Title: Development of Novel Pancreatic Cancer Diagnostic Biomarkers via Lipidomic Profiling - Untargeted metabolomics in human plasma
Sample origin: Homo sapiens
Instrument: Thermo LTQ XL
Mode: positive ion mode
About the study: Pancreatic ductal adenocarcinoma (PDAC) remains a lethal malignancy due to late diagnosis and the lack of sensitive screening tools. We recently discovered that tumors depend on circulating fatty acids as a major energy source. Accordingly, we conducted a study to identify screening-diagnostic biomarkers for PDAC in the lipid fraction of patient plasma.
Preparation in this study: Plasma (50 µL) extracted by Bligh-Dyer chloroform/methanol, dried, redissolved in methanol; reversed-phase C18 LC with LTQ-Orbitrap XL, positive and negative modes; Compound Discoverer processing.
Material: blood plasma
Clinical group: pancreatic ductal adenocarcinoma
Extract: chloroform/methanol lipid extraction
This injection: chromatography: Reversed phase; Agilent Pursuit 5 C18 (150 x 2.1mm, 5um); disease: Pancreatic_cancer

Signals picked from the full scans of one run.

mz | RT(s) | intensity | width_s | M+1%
228.231 | 220 | 9.3e5 | 2 | -
316.320 | 222 | 3.9e6 | 10 | -
568.338 | 222 | 1.8e6 | 3 | -
545.342 | 223 | 9.4e5 | 3 | -
544.338 | 225 | 3.5e6 | 5 | -
520.338 | 227 | 1.1e7 | 4 | 27
303.231 | 228 | 4.1e6 | 3 | -
214.252 | 231 | 1.2e6 | 7 | -
344.257 | 232 | 4.0e6 | 3 | -
327.231 | 233 | 2.8e6 | 4 | -
288.267 | 233 | 1.6e6 | 5 | -
496.338 | 238 | 2.7e7 | 7 | 26
518.319 | 238 | 1.3e6 | 6 | -
522.354 | 243 | 1.2e7 | 5 | 28
372.310 | 246 | 1.8e6 | 3 | -
279.158 | 247 | 1.9e7 | 23 | 17
230.247 | 247 | 6.0e6 | 15 | -
301.140 | 247 | 3.8e6 | 35 | -
205.085 | 247 | 3.7e6 | 23 | -
318.315 | 247 | 2.2e6 | 8 | -
325.309 | 248 | 8.0e6 | 14 | -
343.320 | 248 | 4.9e6 | 10 | -
316.320 | 248 | 4.6e6 | 8 | -
283.262 | 248 | 1.5e6 | 7 | -
256.262 | 250 | 1.9e7 | 4 | 17
480.344 | 250 | 3.1e6 | 4 | -
326.312 | 251 | 1.8e6 | 9 | -
510.354 | 253 | 1.8e6 | 2 | -
122.125 | 253 | 1.5e6 | 26 | -
482.359 | 254 | 2.7e6 | 3 | -
365.302 | 254 | 2.2e6 | 10 | -
304.260 | 255 | 4.5e6 | 3 | -
282.278 | 256 | 3.5e7 | 7 | 20
228.232 | 256 | 1.4e7 | 4 | 14
270.278 | 256 | 2.4e6 | 3 | -
199.168 | 261 | 1.3e6 | 11 | -
283.274 | 261 | 7.4e6 | 3 | -
374.325 | 262 | 3.4e6 | 3 | -
379.281 | 262 | 2.8e6 | 2 | -
546.351 | 263 | 6.3e6 | 3 | 27
